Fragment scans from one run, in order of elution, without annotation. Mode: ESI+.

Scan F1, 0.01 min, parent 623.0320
```
MZ=623.0319|INT=100;
MZ=540.0029|INT=98;
MZ=477.9842|INT=41;
MZ=558.0145|INT=35;
MZ=475.9874|INT=26;
MZ=393.9611|INT=24;
MZ=455.9810|INT=21;
MZ=413.9676|INT=15;
MZ=415.9634|INT=15;
MZ=541.0053|INT=12;
MZ=331.9400|INT=12;
MZ=351.9483|INT=9;
MZ=289.9260|INT=8;
MZ=457.9768|INT=6;
MZ=353.9430|INT=6;
MZ=478.9831|INT=5;
MZ=373.9535|INT=5;
MZ=290.9113|INT=5
```

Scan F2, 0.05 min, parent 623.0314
```
MZ=623.0318|INT=100;
MZ=540.0029|INT=88;
MZ=477.9833|INT=32;
MZ=558.0143|INT=31;
MZ=475.9877|INT=17;
MZ=393.9599|INT=17;
MZ=455.9796|INT=14;
MZ=541.0060|INT=11;
MZ=413.9684|INT=11;
MZ=415.9641|INT=10;
MZ=331.9396|INT=8;
MZ=351.9475|INT=7;
MZ=289.9265|INT=5;
MZ=457.9766|INT=5;
MZ=478.9830|INT=4;
MZ=353.9428|INT=4
```

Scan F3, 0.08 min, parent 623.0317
```
MZ=623.0321|INT=100;
MZ=540.0027|INT=91;
MZ=477.9837|INT=34;
MZ=558.0142|INT=31;
MZ=475.9872|INT=20;
MZ=393.9609|INT=18;
MZ=455.9804|INT=17;
MZ=413.9685|INT=13;
MZ=415.9643|INT=13;
MZ=331.9402|INT=11;
MZ=541.0071|INT=11;
MZ=351.9473|INT=8;
MZ=289.9253|INT=6;
MZ=457.9769|INT=5;
MZ=353.9432|INT=5;
MZ=559.0176|INT=4;
MZ=478.9820|INT=4;
MZ=373.9508|INT=4
```

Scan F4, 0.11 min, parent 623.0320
```
MZ=623.0314|INT=100;
MZ=540.0029|INT=92;
MZ=477.9837|INT=34;
MZ=558.0135|INT=32;
MZ=475.9879|INT=23;
MZ=393.9601|INT=20;
MZ=455.9810|INT=18;
MZ=413.9678|INT=15;
MZ=415.9633|INT=11;
MZ=541.0056|INT=11;
MZ=331.9396|INT=9;
MZ=351.9474|INT=9;
MZ=289.9256|INT=6;
MZ=457.9763|INT=6;
MZ=373.9526|INT=4;
MZ=353.9424|INT=4;
MZ=559.0156|INT=4;
MZ=287.9301|INT=4
```

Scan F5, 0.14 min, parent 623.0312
```
MZ=623.0313|INT=100;
MZ=540.0029|INT=90;
MZ=477.9837|INT=34;
MZ=558.0140|INT=30;
MZ=475.9867|INT=21;
MZ=393.9604|INT=20;
MZ=455.9806|INT=19;
MZ=413.9674|INT=12;
MZ=331.9401|INT=11;
MZ=415.9633|INT=10;
MZ=541.0055|INT=10;
MZ=351.9475|INT=7;
MZ=289.9251|INT=6;
MZ=457.9758|INT=5;
MZ=287.9301|INT=4;
MZ=395.9558|INT=4;
MZ=559.0144|INT=4;
MZ=478.9785|INT=4
```

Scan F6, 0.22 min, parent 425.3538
```
MZ=218.9592|INT=100;
MZ=276.9568|INT=66;
MZ=232.9771|INT=57;
MZ=258.9443|INT=47;
MZ=372.9332|INT=37;
MZ=219.9604|INT=31;
MZ=260.9426|INT=31;
MZ=220.9570|INT=29;
MZ=277.9566|INT=27;
MZ=278.9544|INT=27;
MZ=234.9729|INT=19;
MZ=373.9319|INT=19;
MZ=374.9317|INT=19;
MZ=240.9314|INT=16;
MZ=233.9782|INT=15;
MZ=346.9679|INT=12;
MZ=334.9509|INT=12;
MZ=190.9610|INT=12
```

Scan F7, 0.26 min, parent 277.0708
```
MZ=277.0717|INT=100;
MZ=220.9950|INT=28;
MZ=104.0652|INT=25;
MZ=80.9025|INT=18;
MZ=98.8768|INT=6;
MZ=82.8991|INT=5;
MZ=164.8893|INT=5;
MZ=137.9623|INT=3;
MZ=96.8821|INT=3;
MZ=100.8785|INT=3;
MZ=218.0799|INT=3;
MZ=155.0615|INT=3
```

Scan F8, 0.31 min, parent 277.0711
```
MZ=277.0710|INT=100;
MZ=220.9954|INT=26;
MZ=191.0538|INT=7;
MZ=104.0650|INT=7;
MZ=80.9019|INT=6;
MZ=86.0547|INT=6;
MZ=100.9402|INT=5;
MZ=162.0191|INT=5;
MZ=82.8998|INT=4;
MZ=135.9661|INT=4;
MZ=229.0023|INT=4;
MZ=205.0736|INT=4;
MZ=96.8796|INT=4
```

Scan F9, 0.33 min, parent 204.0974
```
MZ=84.9834|INT=100;
MZ=144.0679|INT=12;
MZ=85.9863|INT=10;
MZ=84.0364|INT=7;
MZ=102.0494|INT=7;
MZ=142.0029|INT=6;
MZ=174.9556|INT=6;
MZ=123.9894|INT=5;
MZ=100.9685|INT=4;
MZ=117.9966|INT=4;
MZ=160.0126|INT=4;
MZ=204.0966|INT=4;
MZ=136.9916|INT=3;
MZ=102.9607|INT=3;
MZ=161.0135|INT=3;
MZ=118.9845|INT=3
```

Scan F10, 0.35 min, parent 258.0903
```
MZ=124.9631|INT=100;
MZ=184.0461|INT=63;
MZ=104.0657|INT=52;
MZ=86.0516|INT=29;
MZ=98.9419|INT=14;
MZ=185.0472|INT=9;
MZ=183.9830|INT=5;
MZ=105.0668|INT=4;
MZ=116.9567|INT=4;
MZ=125.9701|INT=3;
MZ=71.0267|INT=3
```

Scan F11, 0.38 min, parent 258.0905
```
MZ=124.9622|INT=100;
MZ=184.0448|INT=61;
MZ=104.0658|INT=46;
MZ=86.0517|INT=21;
MZ=98.9427|INT=11;
MZ=142.9784|INT=6;
MZ=125.9686|INT=5;
MZ=105.0684|INT=4;
MZ=258.0926|INT=3;
MZ=60.0290|INT=3;
MZ=185.0493|INT=3;
MZ=166.0314|INT=3;
MZ=87.0551|INT=2;
MZ=71.0279|INT=2
```

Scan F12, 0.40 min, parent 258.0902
```
MZ=124.9631|INT=100;
MZ=104.0657|INT=76;
MZ=184.0454|INT=64;
MZ=86.0518|INT=24;
MZ=98.9413|INT=15;
MZ=258.0900|INT=8;
MZ=174.9550|INT=7;
MZ=153.0238|INT=5;
MZ=134.0688|INT=5;
MZ=116.9535|INT=4
```

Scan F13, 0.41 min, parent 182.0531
```
MZ=91.0103|INT=100;
MZ=136.0405|INT=79;
MZ=95.0065|INT=66;
MZ=119.0111|INT=60;
MZ=123.0065|INT=50;
MZ=107.0085|INT=23;
MZ=92.0138|INT=14;
MZ=118.0266|INT=13;
MZ=105.0043|INT=12;
MZ=137.0435|INT=12;
MZ=120.0126|INT=8;
MZ=124.0101|INT=7;
MZ=147.0143|INT=6;
MZ=109.0239|INT=6;
MZ=121.0269|INT=5;
MZ=131.9358|INT=5;
MZ=96.0093|INT=5;
MZ=93.9985|INT=4
```

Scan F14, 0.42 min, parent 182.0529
```
MZ=91.0105|INT=100;
MZ=136.0402|INT=58;
MZ=119.0107|INT=57;
MZ=95.0059|INT=44;
MZ=123.0070|INT=41;
MZ=107.0093|INT=22;
MZ=105.0032|INT=10;
MZ=120.0158|INT=8;
MZ=103.0133|INT=7;
MZ=137.0445|INT=7;
MZ=92.0138|INT=6;
MZ=147.0101|INT=5;
MZ=76.9909|INT=5;
MZ=118.0248|INT=5;
MZ=124.0104|INT=4;
MZ=109.0243|INT=4;
MZ=113.9253|INT=4;
MZ=174.9570|INT=4
```

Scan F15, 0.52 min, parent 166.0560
```
MZ=120.0436|INT=100;
MZ=103.0135|INT=84;
MZ=136.9951|INT=12;
MZ=121.0469|INT=10;
MZ=104.0184|INT=9;
MZ=91.0112|INT=8;
MZ=105.0039|INT=8;
MZ=93.0279|INT=7;
MZ=124.0533|INT=6;
MZ=79.0080|INT=6;
MZ=99.9967|INT=5;
MZ=118.9809|INT=5
```

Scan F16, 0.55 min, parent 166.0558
```
MZ=120.0429|INT=100;
MZ=103.0123|INT=86;
MZ=118.9817|INT=15;
MZ=79.0093|INT=14;
MZ=121.0424|INT=14;
MZ=105.0031|INT=13;
MZ=136.9982|INT=11;
MZ=76.9918|INT=10;
MZ=104.0169|INT=10;
MZ=119.0372|INT=8;
MZ=95.0069|INT=8;
MZ=91.0114|INT=6;
MZ=107.0073|INT=6;
MZ=120.9418|INT=5;
MZ=119.9804|INT=5
```

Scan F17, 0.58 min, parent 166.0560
```
MZ=120.0430|INT=100;
MZ=103.0134|INT=70;
MZ=91.0092|INT=11;
MZ=105.0045|INT=8;
MZ=121.0453|INT=8;
MZ=160.0130|INT=6;
MZ=136.9945|INT=6;
MZ=118.9818|INT=5;
MZ=95.0034|INT=4;
MZ=93.0277|INT=4;
MZ=79.0083|INT=3
```

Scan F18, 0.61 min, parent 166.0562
```
MZ=120.0429|INT=100;
MZ=103.0125|INT=79;
MZ=79.0089|INT=14;
MZ=121.0472|INT=13;
MZ=93.0276|INT=11;
MZ=105.0033|INT=9;
MZ=76.9934|INT=9;
MZ=136.9948|INT=7;
MZ=119.0324|INT=5;
MZ=100.9645|INT=5;
MZ=80.0120|INT=4;
MZ=91.0088|INT=4;
MZ=137.9941|INT=4
```

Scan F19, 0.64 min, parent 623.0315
```
MZ=623.0317|INT=100;
MZ=540.0030|INT=90;
MZ=477.9836|INT=36;
MZ=558.0146|INT=27;
MZ=475.9878|INT=21;
MZ=455.9807|INT=19;
MZ=393.9603|INT=18;
MZ=413.9675|INT=13;
MZ=415.9633|INT=12;
MZ=541.0057|INT=10;
MZ=331.9398|INT=10;
MZ=289.9262|INT=6;
MZ=351.9485|INT=6;
MZ=457.9752|INT=5;
MZ=353.9428|INT=5;
MZ=478.9815|INT=4;
MZ=395.9566|INT=4;
MZ=559.0165|INT=4
```

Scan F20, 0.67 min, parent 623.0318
```
MZ=623.0315|INT=100;
MZ=540.0034|INT=87;
MZ=477.9835|INT=32;
MZ=558.0148|INT=27;
MZ=475.9878|INT=18;
MZ=393.9607|INT=17;
MZ=455.9810|INT=15;
MZ=413.9679|INT=12;
MZ=415.9634|INT=12;
MZ=541.0049|INT=10;
MZ=331.9396|INT=9;
MZ=351.9477|INT=7;
MZ=457.9779|INT=5;
MZ=289.9256|INT=5;
MZ=478.9825|INT=4;
MZ=353.9440|INT=4;
MZ=373.9528|INT=4;
MZ=395.9567|INT=4
```

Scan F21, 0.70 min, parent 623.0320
```
MZ=623.0321|INT=100;
MZ=540.0029|INT=92;
MZ=477.9836|INT=35;
MZ=558.0145|INT=30;
MZ=475.9873|INT=20;
MZ=393.9608|INT=19;
MZ=455.9803|INT=17;
MZ=413.9682|INT=13;
MZ=415.9637|INT=13;
MZ=331.9400|INT=11;
MZ=541.0060|INT=10;
MZ=351.9480|INT=7;
MZ=457.9754|INT=6;
MZ=289.9266|INT=5;
MZ=287.9308|INT=5;
MZ=478.9808|INT=4;
MZ=559.0181|INT=4;
MZ=290.9110|INT=4
```

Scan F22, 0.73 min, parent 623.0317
```
MZ=623.0319|INT=100;
MZ=540.0025|INT=89;
MZ=477.9835|INT=35;
MZ=558.0143|INT=32;
MZ=393.9603|INT=20;
MZ=475.9879|INT=20;
MZ=455.9807|INT=18;
MZ=413.9674|INT=13;
MZ=415.9634|INT=12;
MZ=541.0067|INT=10;
MZ=331.9403|INT=9;
MZ=351.9475|INT=7;
MZ=289.9259|INT=6;
MZ=457.9765|INT=6;
MZ=353.9429|INT=4;
MZ=291.9207|INT=4;
MZ=290.9102|INT=4;
MZ=395.9560|INT=4
```

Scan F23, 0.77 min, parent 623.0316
```
MZ=623.0320|INT=100;
MZ=540.0030|INT=86;
MZ=477.9839|INT=34;
MZ=558.0140|INT=31;
MZ=475.9880|INT=19;
MZ=393.9607|INT=19;
MZ=455.9803|INT=16;
MZ=413.9680|INT=12;
MZ=415.9644|INT=12;
MZ=541.0048|INT=11;
MZ=331.9396|INT=9;
MZ=351.9474|INT=7;
MZ=289.9266|INT=6;
MZ=457.9778|INT=5;
MZ=478.9834|INT=4;
MZ=353.9430|INT=4;
MZ=395.9562|INT=4;
MZ=269.9177|INT=4
```

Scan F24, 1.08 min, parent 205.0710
```
MZ=118.0259|INT=100;
MZ=146.0262|INT=74;
MZ=144.0466|INT=48;
MZ=142.0307|INT=32;
MZ=143.0387|INT=32;
MZ=132.0454|INT=27;
MZ=117.0204|INT=24;
MZ=130.0303|INT=23;
MZ=170.0302|INT=19;
MZ=159.0587|INT=15;
MZ=115.0146|INT=14;
MZ=119.0246|INT=10;
MZ=160.0431|INT=10;
MZ=188.0407|INT=9;
MZ=91.0091|INT=9;
MZ=128.0229|INT=7;
MZ=99.9843|INT=6;
MZ=187.0482|INT=5
```

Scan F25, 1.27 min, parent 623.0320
```
MZ=623.0319|INT=100;
MZ=540.0026|INT=87;
MZ=477.9837|INT=34;
MZ=558.0142|INT=29;
MZ=475.9878|INT=20;
MZ=393.9601|INT=19;
MZ=455.9799|INT=16;
MZ=413.9675|INT=13;
MZ=415.9639|INT=12;
MZ=541.0058|INT=11;
MZ=331.9397|INT=9;
MZ=351.9475|INT=7;
MZ=289.9259|INT=5;
MZ=457.9764|INT=5;
MZ=559.0180|INT=4;
MZ=478.9811|INT=4;
MZ=395.9576|INT=3
```

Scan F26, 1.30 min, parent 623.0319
```
MZ=623.0319|INT=100;
MZ=540.0027|INT=88;
MZ=558.0139|INT=33;
MZ=477.9837|INT=32;
MZ=393.9597|INT=19;
MZ=475.9887|INT=19;
MZ=455.9809|INT=14;
MZ=415.9643|INT=13;
MZ=413.9685|INT=11;
MZ=541.0048|INT=11;
MZ=331.9399|INT=8;
MZ=351.9469|INT=6;
MZ=289.9259|INT=5;
MZ=457.9769|INT=5;
MZ=478.9830|INT=4
```

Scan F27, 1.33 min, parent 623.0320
```
MZ=623.0317|INT=100;
MZ=540.0032|INT=82;
MZ=477.9839|INT=32;
MZ=558.0142|INT=28;
MZ=475.9872|INT=20;
MZ=393.9605|INT=15;
MZ=455.9801|INT=14;
MZ=415.9637|INT=11;
MZ=413.9672|INT=11;
MZ=541.0046|INT=10;
MZ=331.9406|INT=9;
MZ=351.9472|INT=7;
MZ=289.9261|INT=5;
MZ=457.9760|INT=4;
MZ=353.9439|INT=4;
MZ=478.9830|INT=4;
MZ=290.9095|INT=4
```

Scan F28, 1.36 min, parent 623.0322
```
MZ=623.0322|INT=100;
MZ=540.0031|INT=91;
MZ=477.9840|INT=36;
MZ=558.0141|INT=28;
MZ=393.9608|INT=20;
MZ=475.9884|INT=20;
MZ=455.9809|INT=17;
MZ=413.9678|INT=13;
MZ=415.9635|INT=12;
MZ=541.0048|INT=12;
MZ=331.9405|INT=10;
MZ=351.9469|INT=8;
MZ=289.9255|INT=5;
MZ=457.9775|INT=5;
MZ=478.9827|INT=4;
MZ=287.9297|INT=4;
MZ=291.9235|INT=4;
MZ=353.9431|INT=4
```

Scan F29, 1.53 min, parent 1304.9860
```
MZ=701.9633|INT=100;
MZ=703.9651|INT=33;
MZ=702.9631|INT=14;
MZ=704.9600|INT=9;
MZ=683.9598|INT=9;
MZ=713.9593|INT=7;
MZ=1304.9750|INT=7;
MZ=724.9832|INT=7;
MZ=711.9377|INT=6;
MZ=684.9414|INT=5
```

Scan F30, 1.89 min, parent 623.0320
```
MZ=623.0315|INT=100;
MZ=540.0027|INT=84;
MZ=477.9832|INT=31;
MZ=558.0137|INT=29;
MZ=475.9877|INT=18;
MZ=393.9609|INT=17;
MZ=455.9802|INT=15;
MZ=415.9632|INT=12;
MZ=541.0055|INT=10;
MZ=413.9683|INT=9;
MZ=331.9391|INT=8;
MZ=351.9481|INT=7;
MZ=457.9764|INT=5;
MZ=289.9262|INT=4;
MZ=478.9802|INT=4;
MZ=353.9434|INT=4;
MZ=291.9222|INT=4
```

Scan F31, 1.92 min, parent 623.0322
```
MZ=623.0321|INT=100;
MZ=540.0026|INT=91;
MZ=477.9842|INT=35;
MZ=558.0144|INT=33;
MZ=475.9877|INT=19;
MZ=393.9605|INT=19;
MZ=455.9804|INT=15;
MZ=415.9627|INT=11;
MZ=541.0056|INT=11;
MZ=413.9679|INT=11;
MZ=331.9392|INT=10;
MZ=351.9478|INT=7;
MZ=289.9257|INT=6;
MZ=457.9762|INT=5;
MZ=478.9833|INT=4;
MZ=559.0184|INT=4;
MZ=373.9525|INT=4;
MZ=269.9188|INT=4
```

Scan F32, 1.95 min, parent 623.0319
```
MZ=623.0319|INT=100;
MZ=540.0024|INT=91;
MZ=477.9833|INT=33;
MZ=558.0144|INT=29;
MZ=393.9607|INT=20;
MZ=475.9875|INT=19;
MZ=455.9795|INT=17;
MZ=415.9639|INT=13;
MZ=413.9673|INT=12;
MZ=541.0056|INT=10;
MZ=331.9400|INT=8;
MZ=351.9473|INT=8;
MZ=289.9251|INT=6;
MZ=457.9763|INT=5;
MZ=478.9821|INT=4;
MZ=287.9304|INT=4;
MZ=559.0176|INT=4;
MZ=333.9358|INT=4
```

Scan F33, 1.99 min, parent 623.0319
```
MZ=623.0323|INT=100;
MZ=540.0028|INT=81;
MZ=477.9834|INT=31;
MZ=558.0141|INT=28;
MZ=475.9878|INT=18;
MZ=393.9609|INT=17;
MZ=455.9803|INT=16;
MZ=415.9634|INT=11;
MZ=413.9674|INT=11;
MZ=541.0048|INT=11;
MZ=331.9394|INT=8;
MZ=351.9465|INT=6;
MZ=457.9789|INT=5;
MZ=289.9261|INT=4;
MZ=353.9442|INT=4;
MZ=291.9222|INT=3;
MZ=478.9835|INT=3
```

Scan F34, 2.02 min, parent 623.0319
```
MZ=623.0316|INT=100;
MZ=540.0026|INT=92;
MZ=477.9832|INT=34;
MZ=558.0145|INT=31;
MZ=475.9891|INT=19;
MZ=455.9799|INT=18;
MZ=393.9601|INT=17;
MZ=413.9683|INT=13;
MZ=415.9626|INT=12;
MZ=541.0059|INT=12;
MZ=331.9401|INT=10;
MZ=351.9467|INT=7;
MZ=289.9259|INT=6;
MZ=457.9762|INT=5;
MZ=269.9182|INT=5;
MZ=287.9314|INT=4;
MZ=559.0154|INT=4;
MZ=478.9805|INT=4
```

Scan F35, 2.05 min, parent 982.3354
```
MZ=325.0988|INT=100;
MZ=163.0288|INT=49;
MZ=145.0167|INT=44;
MZ=326.1014|INT=20;
MZ=487.1604|INT=10;
MZ=289.0739|INT=9;
MZ=126.9996|INT=7;
MZ=181.0425|INT=6;
MZ=327.1047|INT=5;
MZ=84.9847|INT=4;
MZ=649.2264|INT=3;
MZ=811.2666|INT=3
```

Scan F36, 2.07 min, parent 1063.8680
```
MZ=325.0985|INT=100;
MZ=145.0162|INT=41;
MZ=163.0291|INT=38;
MZ=326.1030|INT=8;
MZ=487.1567|INT=8;
MZ=289.0727|INT=8;
MZ=84.9819|INT=6;
MZ=649.2162|INT=6;
MZ=127.0038|INT=5;
MZ=451.1446|INT=4;
MZ=327.1100|INT=3;
MZ=488.1604|INT=3;
MZ=96.9859|INT=2;
MZ=433.1247|INT=2
```

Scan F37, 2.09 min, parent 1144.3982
```
MZ=325.0993|INT=100;
MZ=145.0160|INT=27;
MZ=163.0287|INT=23;
MZ=487.1651|INT=15;
MZ=326.1030|INT=14;
MZ=289.0769|INT=10;
MZ=488.1659|INT=5;
MZ=451.1351|INT=4;
MZ=146.0183|INT=4;
MZ=649.2268|INT=3;
MZ=290.0783|INT=3;
MZ=650.2244|INT=3;
MZ=271.0661|INT=2
```

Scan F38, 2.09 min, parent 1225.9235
```
MZ=325.0991|INT=100;
MZ=163.0293|INT=37;
MZ=487.1646|INT=28;
MZ=145.0155|INT=22;
MZ=326.1036|INT=19;
MZ=289.0738|INT=10;
MZ=327.1025|INT=5;
MZ=1223.0201|INT=4;
MZ=307.0889|INT=4;
MZ=181.0399|INT=4;
MZ=649.2165|INT=3
```

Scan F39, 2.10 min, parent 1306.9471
```
MZ=325.0985|INT=100;
MZ=163.0280|INT=21;
MZ=487.1603|INT=20;
MZ=145.0161|INT=15;
MZ=326.0995|INT=9;
MZ=649.2230|INT=9;
MZ=289.0737|INT=7;
MZ=164.0334|INT=5;
MZ=126.9986|INT=4;
MZ=650.2286|INT=4;
MZ=973.3419|INT=4;
MZ=811.2709|INT=3
```

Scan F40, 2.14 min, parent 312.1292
```
MZ=266.1198|INT=100;
MZ=161.0642|INT=74;
MZ=220.1094|INT=63;
MZ=133.0647|INT=41;
MZ=248.1085|INT=41;
MZ=202.0974|INT=37;
MZ=95.0422|INT=33;
MZ=152.0374|INT=30;
MZ=173.0659|INT=24;
MZ=105.0290|INT=24;
MZ=312.1318|INT=23;
MZ=126.0187|INT=23;
MZ=191.0793|INT=22;
MZ=119.0492|INT=22;
MZ=157.0676|INT=19;
MZ=80.0032|INT=19;
MZ=193.0930|INT=18;
MZ=159.0852|INT=16
```

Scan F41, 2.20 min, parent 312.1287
```
MZ=266.1195|INT=100;
MZ=161.0645|INT=97;
MZ=220.1095|INT=61;
MZ=152.0379|INT=51;
MZ=248.1067|INT=50;
MZ=133.0656|INT=47;
MZ=202.0974|INT=46;
MZ=119.0468|INT=32;
MZ=175.0816|INT=30;
MZ=191.0789|INT=29;
MZ=95.0427|INT=27;
MZ=193.0954|INT=24;
MZ=312.1284|INT=24;
MZ=174.0979|INT=21;
MZ=198.0495|INT=21;
MZ=145.0668|INT=20;
MZ=106.0248|INT=19;
MZ=147.0836|INT=19
```

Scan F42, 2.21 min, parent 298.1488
```
MZ=178.0574|INT=100;
MZ=147.0844|INT=77;
MZ=234.1279|INT=75;
MZ=224.0678|INT=59;
MZ=145.0672|INT=50;
MZ=119.0480|INT=48;
MZ=132.0448|INT=47;
MZ=164.0409|INT=40;
MZ=280.1351|INT=36;
MZ=152.0372|INT=34;
MZ=105.0308|INT=32;
MZ=94.0203|INT=27;
MZ=107.0450|INT=25;
MZ=109.0609|INT=23;
MZ=133.0628|INT=23;
MZ=120.0435|INT=22;
MZ=73.9759|INT=21;
MZ=179.0639|INT=17
```

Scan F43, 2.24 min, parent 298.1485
```
MZ=178.0575|INT=100;
MZ=147.0830|INT=73;
MZ=132.0457|INT=53;
MZ=224.0682|INT=47;
MZ=119.0480|INT=38;
MZ=145.0670|INT=37;
MZ=94.0223|INT=34;
MZ=133.0655|INT=33;
MZ=280.1361|INT=32;
MZ=105.0301|INT=32;
MZ=109.0611|INT=30;
MZ=234.1265|INT=30;
MZ=152.0377|INT=24;
MZ=107.0457|INT=21;
MZ=157.0674|INT=21;
MZ=190.0937|INT=18;
MZ=93.0265|INT=17;
MZ=91.0095|INT=15
```

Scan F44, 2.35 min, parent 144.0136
```
MZ=112.9898|INT=100;
MZ=144.0134|INT=16;
MZ=126.0003|INT=12;
MZ=113.9939|INT=11;
MZ=111.9804|INT=10;
MZ=98.9830|INT=7;
MZ=138.9848|INT=6;
MZ=114.9827|INT=6;
MZ=91.0105|INT=5
```

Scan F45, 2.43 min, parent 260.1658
```
MZ=84.9833|INT=100;
MZ=144.0687|INT=15;
MZ=260.1668|INT=12;
MZ=85.9865|INT=4;
MZ=174.9563|INT=4;
MZ=79.0061|INT=3;
MZ=93.0241|INT=3;
MZ=197.0974|INT=3;
MZ=137.0583|INT=3;
MZ=149.0630|INT=2;
MZ=126.9954|INT=2;
MZ=129.0390|INT=2;
MZ=117.0522|INT=2;
MZ=183.9252|INT=2;
MZ=201.0823|INT=2
```

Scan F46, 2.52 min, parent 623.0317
```
MZ=623.0320|INT=100;
MZ=540.0035|INT=91;
MZ=477.9831|INT=32;
MZ=558.0149|INT=28;
MZ=475.9883|INT=20;
MZ=393.9603|INT=19;
MZ=455.9797|INT=14;
MZ=415.9639|INT=13;
MZ=413.9674|INT=12;
MZ=331.9408|INT=11;
MZ=541.0070|INT=10;
MZ=351.9472|INT=7;
MZ=457.9769|INT=5;
MZ=289.9265|INT=5;
MZ=478.9840|INT=5;
MZ=353.9438|INT=4;
MZ=291.9220|INT=4;
MZ=290.9077|INT=4
```

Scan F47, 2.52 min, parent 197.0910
```
MZ=133.0655|INT=100;
MZ=105.0291|INT=80;
MZ=150.9358|INT=73;
MZ=179.0780|INT=33;
MZ=107.0449|INT=28;
MZ=135.0818|INT=28;
MZ=161.0642|INT=26;
MZ=91.0104|INT=25;
MZ=79.0078|INT=20;
MZ=138.0339|INT=18;
MZ=76.9919|INT=18;
MZ=168.9531|INT=18;
MZ=132.9226|INT=16;
MZ=134.0694|INT=15;
MZ=105.0034|INT=13;
MZ=72.8877|INT=13;
MZ=195.0605|INT=13;
MZ=123.0040|INT=13
```

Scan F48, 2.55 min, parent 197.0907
```
MZ=133.0654|INT=100;
MZ=105.0288|INT=71;
MZ=179.0770|INT=42;
MZ=91.0102|INT=37;
MZ=107.0450|INT=29;
MZ=161.0647|INT=22;
MZ=135.0818|INT=18;
MZ=134.0693|INT=17;
MZ=93.0265|INT=15;
MZ=150.9359|INT=14;
MZ=131.0506|INT=14;
MZ=119.0481|INT=13;
MZ=119.0201|INT=9;
MZ=146.0395|INT=8;
MZ=79.0076|INT=8;
MZ=106.0325|INT=8;
MZ=105.0039|INT=7;
MZ=95.0059|INT=7
```

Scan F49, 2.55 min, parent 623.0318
```
MZ=623.0319|INT=100;
MZ=540.0029|INT=84;
MZ=477.9838|INT=30;
MZ=558.0137|INT=27;
MZ=475.9865|INT=17;
MZ=393.9619|INT=16;
MZ=455.9812|INT=16;
MZ=415.9633|INT=11;
MZ=413.9677|INT=11;
MZ=541.0063|INT=8;
MZ=331.9395|INT=8;
MZ=351.9460|INT=7;
MZ=289.9262|INT=4;
MZ=457.9780|INT=4
```

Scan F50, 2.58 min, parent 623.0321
```
MZ=623.0318|INT=100;
MZ=540.0030|INT=92;
MZ=477.9843|INT=36;
MZ=558.0142|INT=29;
MZ=393.9608|INT=19;
MZ=475.9881|INT=17;
MZ=455.9804|INT=17;
MZ=415.9633|INT=12;
MZ=413.9684|INT=12;
MZ=541.0066|INT=10;
MZ=331.9395|INT=7;
MZ=351.9490|INT=6;
MZ=289.9260|INT=6;
MZ=457.9754|INT=5;
MZ=373.9541|INT=5;
MZ=478.9821|INT=5;
MZ=353.9426|INT=4;
MZ=291.9219|INT=4
```

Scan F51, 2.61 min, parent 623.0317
```
MZ=623.0325|INT=100;
MZ=540.0031|INT=83;
MZ=558.0143|INT=29;
MZ=477.9835|INT=28;
MZ=393.9614|INT=17;
MZ=475.9890|INT=16;
MZ=455.9816|INT=14;
MZ=541.0068|INT=10;
MZ=415.9644|INT=10;
MZ=413.9677|INT=10;
MZ=331.9407|INT=8;
MZ=351.9480|INT=6;
MZ=289.9262|INT=5;
MZ=457.9760|INT=5;
MZ=478.9807|INT=4;
MZ=353.9429|INT=4
```

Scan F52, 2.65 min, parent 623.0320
```
MZ=623.0318|INT=100;
MZ=540.0032|INT=85;
MZ=477.9832|INT=31;
MZ=558.0134|INT=27;
MZ=393.9612|INT=16;
MZ=475.9889|INT=16;
MZ=455.9799|INT=13;
MZ=415.9636|INT=12;
MZ=413.9668|INT=11;
MZ=541.0043|INT=10;
MZ=331.9398|INT=9;
MZ=351.9456|INT=7;
MZ=289.9262|INT=5;
MZ=457.9750|INT=5
```

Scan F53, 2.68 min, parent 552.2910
```
MZ=184.0451|INT=100;
MZ=552.2905|INT=12;
MZ=104.0661|INT=10;
MZ=185.0483|INT=4;
MZ=258.0875|INT=3;
MZ=216.0555|INT=3;
MZ=534.2769|INT=3;
MZ=319.2140|INT=3;
MZ=124.9608|INT=2;
MZ=277.1610|INT=2
```

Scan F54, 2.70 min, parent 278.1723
```
MZ=191.0583|INT=100;
MZ=233.1098|INT=92;
MZ=218.0852|INT=72;
MZ=117.0313|INT=57;
MZ=205.0752|INT=53;
MZ=105.0289|INT=49;
MZ=278.1725|INT=48;
MZ=155.0532|INT=40;
MZ=179.0564|INT=38;
MZ=91.0108|INT=37;
MZ=204.0676|INT=31;
MZ=203.0604|INT=27;
MZ=192.0638|INT=27;
MZ=178.0489|INT=25;
MZ=129.0331|INT=24;
MZ=193.0741|INT=12;
MZ=234.1142|INT=11;
MZ=219.0875|INT=10
```

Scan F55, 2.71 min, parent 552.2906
```
MZ=184.0455|INT=100;
MZ=552.2903|INT=21;
MZ=104.0659|INT=19;
MZ=185.0491|INT=7;
MZ=534.2790|INT=7;
MZ=278.1717|INT=5;
MZ=258.0894|INT=4;
MZ=86.0517|INT=3;
MZ=137.0233|INT=3;
MZ=535.2799|INT=2;
MZ=279.1757|INT=2
```

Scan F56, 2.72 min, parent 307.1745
```
MZ=109.0612|INT=100;
MZ=109.0249|INT=17;
MZ=137.0263|INT=16;
MZ=107.0470|INT=7;
MZ=110.0632|INT=7;
MZ=67.0052|INT=6;
MZ=137.0613|INT=6;
MZ=117.0302|INT=5;
MZ=83.0406|INT=5;
MZ=121.0639|INT=4;
MZ=105.0297|INT=4;
MZ=184.0470|INT=4;
MZ=215.1235|INT=4;
MZ=122.0311|INT=4;
MZ=129.0318|INT=4;
MZ=113.0562|INT=3;
MZ=135.0428|INT=3;
MZ=104.0639|INT=3
```

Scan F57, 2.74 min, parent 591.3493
```
MZ=278.1724|INT=100;
MZ=279.1753|INT=20;
MZ=233.1102|INT=17;
MZ=184.0448|INT=8;
MZ=234.1146|INT=3;
MZ=105.0299|INT=2;
MZ=117.0315|INT=2;
MZ=191.0591|INT=2
```

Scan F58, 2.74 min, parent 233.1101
```
MZ=203.0594|INT=100;
MZ=218.0849|INT=87;
MZ=91.0111|INT=82;
MZ=191.0574|INT=80;
MZ=204.0681|INT=76;
MZ=233.1100|INT=66;
MZ=205.0773|INT=52;
MZ=217.0750|INT=41;
MZ=117.0311|INT=37;
MZ=129.0340|INT=35;
MZ=115.0159|INT=33;
MZ=178.0473|INT=33;
MZ=105.0284|INT=31;
MZ=155.0540|INT=30;
MZ=192.0664|INT=20;
MZ=219.0862|INT=14;
MZ=190.0491|INT=13;
MZ=179.0545|INT=13
```

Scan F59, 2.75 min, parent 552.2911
```
MZ=184.0457|INT=100;
MZ=278.1707|INT=30;
MZ=104.0662|INT=15;
MZ=279.1751|INT=11;
MZ=185.0500|INT=8;
MZ=124.9647|INT=6;
MZ=258.0912|INT=5;
MZ=514.2858|INT=5;
MZ=552.2902|INT=4;
MZ=109.0598|INT=4;
MZ=145.0692|INT=4;
MZ=550.3207|INT=4;
MZ=173.0661|INT=4;
MZ=532.3027|INT=4;
MZ=233.1091|INT=3;
MZ=247.1474|INT=3;
MZ=126.9974|INT=3;
MZ=149.0613|INT=3
```

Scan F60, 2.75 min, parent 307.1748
```
MZ=109.0609|INT=100;
MZ=109.0255|INT=29;
MZ=137.0232|INT=13;
MZ=110.0652|INT=11;
MZ=137.0642|INT=8;
MZ=110.0287|INT=7;
MZ=67.0059|INT=7;
MZ=123.0460|INT=7;
MZ=107.0472|INT=6;
MZ=125.0615|INT=6;
MZ=133.0669|INT=6;
MZ=135.0481|INT=5;
MZ=105.0292|INT=4;
MZ=183.0894|INT=4;
MZ=184.0470|INT=4;
MZ=93.0272|INT=4;
MZ=127.0720|INT=4;
MZ=136.9755|INT=4
```

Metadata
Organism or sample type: Pseudo-nitzschia multistriata
Instrument: impact HD
Preparation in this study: Cells dried and extracted with methanol; supernatants extracted by C18 solid phase extraction and eluted with methanol. UPLC Kinetex C18 column, Bruker Maxis Impact Q-TOF, ESI positive mode.
Material: cells (endometabolome)
Data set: Pseudo-nitzschia multistriata
